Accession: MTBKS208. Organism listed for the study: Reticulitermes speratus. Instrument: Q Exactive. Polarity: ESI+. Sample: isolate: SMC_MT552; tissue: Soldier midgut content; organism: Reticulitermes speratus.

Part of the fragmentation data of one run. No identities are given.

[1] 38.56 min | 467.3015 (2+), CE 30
mz,intensity
72.3483,3
73.0290,13
73.0654,3
76.0394,3
80.0552,10
87.0447,13
89.0605,100
90.0638,5
91.5886,5
91.5948,17
94.7192,3
102.0681,15
106.5810,3
124.0810,8
130.3571,3
131.0703,5
133.0862,79
134.0892,4
144.7564,3
146.0942,6
149.1176,6
155.0995,15
168.1071,4
177.1126,23
199.1253,6
283.1746,6
288.9702,3
917.2791,3

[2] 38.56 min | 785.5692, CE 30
mz,intensity
116.9282,20
181.0731,20
184.0729,100
312.7737,22
335.3028,23
564.1318,25
701.5721,24

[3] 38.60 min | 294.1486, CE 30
mz,intensity
72.9378,11
90.9483,41
96.9222,43
102.9479,20
105.9359,11
108.9591,11
112.8965,9
127.0730,17
130.9795,100
132.9948,13
139.0730,37
147.9819,14
148.9896,59
149.0234,12
149.1583,8
151.0735,10
163.9770,17
165.9929,26
191.0366,36
252.9566,9

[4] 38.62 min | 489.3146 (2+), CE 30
mz,intensity
73.0293,9
76.9843,4
80.0556,14
84.7984,4
84.8338,5
87.0447,18
89.0606,100
91.5947,23
99.3906,4
101.8303,6
102.0686,13
124.0809,6
125.1721,5
133.0863,96
155.0991,8
163.3630,6
177.1125,42
189.9779,5
221.1386,13
323.5418,5
327.2522,8
336.8876,6
341.7291,5
910.2015,6

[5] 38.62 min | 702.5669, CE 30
mz,intensity
79.0547,68
81.0702,52
89.0601,62
89.9066,52
95.0864,53
103.0773,54
119.0860,89
133.1018,52
203.1797,100
214.7533,59
238.0187,51
409.3450,59
445.7387,61

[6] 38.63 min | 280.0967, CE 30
mz,intensity
57.0707,9
90.9775,6
107.9511,2
118.9429,7
135.9457,24
136.9539,6
149.0237,100
150.0270,18
153.9562,16
160.9899,8
162.9686,3
167.0341,3
177.9927,4
179.0003,14
191.0703,5
196.0035,4
205.0157,3
209.0809,9
221.0463,5
280.0974,3

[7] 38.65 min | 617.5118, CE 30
mz,intensity
121.1095,7
217.7471,8
246.1694,9
313.2774,13
473.7649,8
504.4126,9
617.5096,100

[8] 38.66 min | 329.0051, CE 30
mz,intensity
98.9848,100
122.9249,2
159.0421,6
174.9927,8
176.9897,3
184.9696,15
227.0167,6

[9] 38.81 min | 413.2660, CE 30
mz,intensity
192.9621,15
210.9734,17
226.9678,32
251.0038,100
269.0141,99
311.0604,25
413.2665,21

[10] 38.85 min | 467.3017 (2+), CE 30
mz,intensity
73.0293,10
73.0659,4
73.6391,3
80.0556,17
87.0450,15
89.0606,100
90.0642,7
91.5954,13
102.0682,11
106.8279,3
107.0709,5
124.0817,5
131.0711,4
133.0863,89
137.1434,4
149.1184,9
155.0999,7
177.1125,35
199.1260,7
225.9270,4
283.1755,4
491.6763,5
578.6041,4
596.7035,5

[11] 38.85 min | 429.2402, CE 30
mz,intensity
66.9245,34
77.9614,36
142.0278,40
164.8927,43
327.0799,100
378.0029,44
402.3288,46

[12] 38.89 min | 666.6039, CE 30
mz,intensity
57.9023,72
58.0405,65
97.8938,84
175.1321,94
228.0629,83
591.1759,95
628.1681,100

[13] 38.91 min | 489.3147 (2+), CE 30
mz,intensity
73.0289,11
80.0549,11
86.3092,4
87.0446,22
89.0606,100
91.5900,13
91.5962,13
102.0685,11
107.0710,4
124.0811,10
133.0864,85
139.0669,5
155.0995,6
177.1124,26
221.1404,5
238.2300,5
327.2533,5
328.2563,5
544.2635,4
588.8092,5
599.8440,5
656.5949,6
959.1749,5

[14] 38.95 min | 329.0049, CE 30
mz,intensity
98.9848,100
159.0421,6
174.9923,6
176.9894,5
184.9698,13

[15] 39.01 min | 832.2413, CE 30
mz,intensity
70.0127,7
73.0476,38
91.0581,80
149.0451,15
152.0391,8
167.0560,45
186.8835,13
221.0843,18
225.0432,42
239.0953,91
240.0977,12
265.2216,9
281.0508,14
285.0103,48
299.0620,100
300.0611,13
344.9769,24
355.0711,83
356.0710,30
359.0295,37
383.9257,10
415.0374,21
418.9962,18

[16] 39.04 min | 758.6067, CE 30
mz,intensity
57.0343,36
57.0709,75
71.0864,100
85.1022,77
91.0581,25
149.0440,14
167.0560,19
202.0879,14
219.9115,16
220.7923,14
299.0621,54
359.0298,28

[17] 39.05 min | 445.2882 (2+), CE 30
mz,intensity
69.0708,5
71.0861,9
73.0291,13
87.0448,11
89.0606,100
90.0635,6
91.0584,5
91.5922,12
102.0682,21
114.1040,5
124.0807,11
131.0711,8
133.0862,69
134.0899,6
139.1123,5
147.8517,5
155.0990,6
177.1125,28
199.1262,6
203.1280,43
204.1320,6
221.1373,5
321.3678,5
342.9931,5
359.0278,8
415.8731,5
438.5774,5
760.1615,6

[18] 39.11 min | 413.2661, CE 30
mz,intensity
70.9956,11
154.8142,13
226.9657,29
251.0030,97
269.0140,100
311.0613,45
342.2096,13
413.2661,29

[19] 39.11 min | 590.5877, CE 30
mz,intensity
57.0706,26
67.0550,40
81.0706,52
83.0860,36
95.0859,100
109.1016,62
113.9047,32
123.1173,40
131.8977,31
233.7762,33
275.0249,37
459.4960,35

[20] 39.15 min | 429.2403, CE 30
mz,intensity
59.9958,52
191.8536,68
223.1219,72
253.7327,63
310.7550,63
317.1385,71
327.0803,100

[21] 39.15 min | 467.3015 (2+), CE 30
mz,intensity
65.2400,3
73.0289,12
73.0651,4
80.0551,11
87.0446,9
89.0605,100
90.0639,4
90.8034,4
91.5904,14
91.5966,5
102.0680,11
124.0810,8
133.0860,94
134.0891,4
137.1965,3
149.1174,7
155.0990,8
164.1048,4
177.1124,24
178.1167,4
197.1751,4
221.1380,5

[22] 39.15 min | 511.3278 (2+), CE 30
mz,intensity
73.0285,7
87.0447,14
89.0605,100
91.5933,38
94.7410,8
102.0680,19
117.1255,8
131.0703,11
133.0862,79
155.0992,11
155.2610,8
165.9687,7
177.1127,19
196.1654,9
300.0633,8
658.7836,10
870.7113,12

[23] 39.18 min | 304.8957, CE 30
mz,intensity
69.0707,33
70.0741,2
71.0499,2
111.1174,100
112.1207,11
199.1697,5

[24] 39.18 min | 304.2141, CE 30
mz,intensity
69.0706,29
111.1174,100
112.1206,7
199.1696,7

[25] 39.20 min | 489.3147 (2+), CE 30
mz,intensity
69.3799,5
71.8197,5
73.0289,12
80.0554,12
87.0447,18
89.0605,100
91.5906,13
91.5959,12
102.0676,6
124.0808,10
133.0863,76
149.1179,8
155.1001,7
164.1050,9
171.8664,5
175.3705,5
177.1124,24
188.2115,6
189.3552,5
203.6849,6
221.3368,5
244.9421,5
314.7695,6
328.2584,7
387.4009,6
509.9482,6
523.7028,7

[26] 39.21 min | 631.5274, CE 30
mz,intensity
68.3957,20
69.7888,18
71.6830,17
76.7285,19
91.5917,73
391.1756,23
547.2695,24
631.5239,100

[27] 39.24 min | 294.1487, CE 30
mz,intensity
72.9378,19
86.0230,8
90.9487,41
90.9773,12
96.9223,31
102.9480,18
107.9506,12
108.9589,10
112.8963,12
130.9795,100
132.9947,15
139.0729,32
145.9663,9
147.9821,13
148.9899,74
149.0238,12
151.0062,20
151.0737,12
163.9774,14
165.9922,30
175.0420,10
191.0374,23
193.0524,11
235.1708,11

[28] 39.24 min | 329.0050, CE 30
mz,intensity
98.9848,100
114.8937,3
159.0423,9
174.9923,8
176.9901,4
184.9697,15
227.0159,3

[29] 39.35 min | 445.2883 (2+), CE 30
mz,intensity
71.0860,9
73.0287,7
73.0653,8
80.0552,11
80.7088,4
87.0446,15
89.0605,100
91.5391,5
91.5892,6
91.5941,12
94.0938,6
97.2898,5
102.0685,9
107.0709,6
118.1272,6
124.0808,10
133.0862,96
139.0724,6
139.1123,6
177.1127,30
185.1168,7
193.1861,5
199.1247,7
203.1274,44
306.5756,6
329.2055,5
335.0427,6
384.6385,6

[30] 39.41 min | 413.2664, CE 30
mz,intensity
83.9291,11
182.9115,13
208.9566,20
226.9671,27
251.0041,82
269.0139,100
301.1402,17
311.0613,33
413.2688,30

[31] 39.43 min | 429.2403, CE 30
mz,intensity
50.0445,73
90.9770,77
169.9032,91
207.0907,100
275.9123,93
317.7392,88
327.0799,96

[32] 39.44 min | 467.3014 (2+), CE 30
mz,intensity
73.0290,8
73.0656,3
78.9374,3
80.0551,5
87.0447,10
89.0605,100
90.0641,3
91.5929,12
94.9172,3
101.6140,4
102.0680,9
116.8727,3
124.0815,8
131.0708,5
133.0863,75
137.6515,3
149.1181,3
157.5644,3
164.1043,4
177.1127,24
196.7769,3
199.1266,6
221.1385,7
228.6547,4
289.4772,4
397.8239,3
486.8002,3
907.8127,4

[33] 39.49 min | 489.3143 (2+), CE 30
mz,intensity
73.0291,10
80.0554,12
87.0448,14
89.0605,100
91.5911,9
102.0681,14
107.0707,5
113.7161,4
123.9593,4
124.0808,6
131.0706,7
133.0862,80
149.1186,7
155.0990,6
162.5365,4
164.1050,4
177.1129,26
179.8683,4
280.2774,4
290.1339,6
312.5399,4
420.5797,5
470.5064,4
540.6698,5
692.2924,5
747.4377,5
876.2952,5
883.5385,5

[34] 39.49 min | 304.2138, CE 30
mz,intensity
69.0706,31
71.0499,2
111.1173,100
112.1206,7
199.1695,7

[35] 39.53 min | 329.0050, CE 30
mz,intensity
98.9848,100
159.0422,7
174.9920,10
176.9895,7
184.9699,16
227.0166,3

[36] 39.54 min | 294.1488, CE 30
mz,intensity
55.9351,7
72.9379,13
78.0921,7
90.9483,31
96.9222,36
100.0423,8
108.9590,17
127.0733,13
130.9793,100
132.9953,20
139.0731,37
145.9665,11
147.9819,10
148.9896,70
149.0233,9
151.0063,15
151.0736,10
161.0983,9
163.9777,26
165.9925,30
191.0378,20
234.9465,13
247.7720,10

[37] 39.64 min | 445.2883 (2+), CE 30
mz,intensity
71.0862,8
73.0293,9
73.0470,5
80.0556,9
87.0448,12
89.0605,100
91.5944,34
102.0683,11
124.0809,10
124.5829,7
133.0863,78
134.0895,7
136.1372,5
139.1116,6
149.1174,10
162.0273,7
175.0978,6
177.1126,26
203.1283,40
204.1315,7
245.8073,7
341.3043,5
454.7703,7

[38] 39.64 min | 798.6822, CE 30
mz,intensity
59.0626,26
67.0036,30
67.0547,44
71.0862,46
81.0706,44
85.1015,28
98.0934,29
109.1018,100
143.9728,37
214.2323,37
241.0740,32
256.1682,39
396.2152,37
481.3937,52
522.9007,36
577.5152,47

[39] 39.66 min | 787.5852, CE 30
mz,intensity
77.8818,19
78.0450,17
170.8462,20
184.0739,100
236.0593,19
267.2322,24
276.9404,21
533.9152,25
539.7766,24
564.3590,28
669.0115,28

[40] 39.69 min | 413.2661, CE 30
mz,intensity
57.0369,9
84.0060,11
84.9751,11
105.9007,11
210.9735,12
226.9680,27
251.0031,68
269.0142,100
287.0234,12
311.0612,29
406.3289,14
413.2651,19

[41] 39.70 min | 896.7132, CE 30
mz,intensity
66.0462,15
81.0607,14
109.1022,20
161.1331,18
186.8694,18
197.0811,100
214.0041,18
268.0287,19
299.9483,18
433.4513,18
869.3882,18

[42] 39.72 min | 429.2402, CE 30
mz,intensity
50.0585,50
73.9293,46
114.0932,59
137.0172,57
171.1860,57
200.1792,54
220.8723,50
253.9845,59
327.0775,100
348.3806,56

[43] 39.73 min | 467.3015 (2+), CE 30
mz,intensity
73.0290,8
73.0654,4
80.0549,4
86.3554,3
87.0446,11
89.0605,100
91.5908,11
102.0680,12
107.0709,5
124.0815,6
133.0862,73
134.0898,4
149.1178,5
155.0990,8
172.1852,4
177.1122,27
199.1259,6
221.1385,4
243.1524,4
280.6309,5
407.6467,4
460.7615,3
502.3055,4
505.0434,4
615.8674,4
682.6979,4
840.2688,4

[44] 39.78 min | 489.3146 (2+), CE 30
mz,intensity
69.4517,4
72.9562,5
73.0295,6
74.9470,5
80.0554,9
84.8532,4
87.0445,15
89.0604,100
90.0634,6
91.5948,19
102.0683,9
108.0973,5
124.0809,12
133.0863,73
149.1166,6
155.0999,7
177.1124,25
207.6361,5
221.1391,6
277.1778,6
326.4537,6
327.2530,8
697.9283,6
709.0629,6

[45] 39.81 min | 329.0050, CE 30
mz,intensity
98.9848,100
159.0421,9
174.9924,8
176.9890,4
184.9697,11
227.0166,4

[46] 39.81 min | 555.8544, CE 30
mz,intensity
65.9069,100
94.0927,98
150.8638,76
278.7675,85
336.6778,95
386.0075,93
440.2892,93

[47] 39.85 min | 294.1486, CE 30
mz,intensity
72.9377,8
90.9484,42
90.9774,11
96.9223,35
102.9483,15
108.9589,13
127.0732,14
130.9793,100
132.9948,14
139.0732,31
147.9825,9
148.9899,76
149.0239,15
151.0058,11
157.0836,9
163.9772,22
165.9930,30
169.0836,10
191.0369,16
234.9469,9
253.8524,8

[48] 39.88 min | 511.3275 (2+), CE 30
mz,intensity
87.0444,9
89.0606,100
91.5891,15
91.5953,31
102.0684,10
133.0865,76
143.4055,10
177.1127,28
191.9721,10
266.8157,11
324.9314,11

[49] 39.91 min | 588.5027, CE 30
mz,intensity
55.0187,33
71.0863,2
73.0292,9
89.0064,26
115.0218,27
143.0164,100
144.0199,5
161.0273,7
203.0740,3

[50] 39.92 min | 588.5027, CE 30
mz,intensity
55.0187,47
56.0221,6
57.0708,3
71.0863,3
73.0292,21
74.0326,2
85.1021,2
89.0064,29
90.0101,3
91.0022,8
107.0171,3
115.0218,29
116.0254,6
117.0175,9
143.0165,100
144.0199,29
145.0120,32
161.0271,8
163.0221,3
203.0742,5
204.0777,2

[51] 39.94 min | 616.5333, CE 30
mz,intensity
52.9237,77
70.9156,59
89.0602,65
134.1720,67
146.8243,83
150.0057,75
164.0932,74
199.9209,71
245.8824,79
286.0378,79
567.2122,100
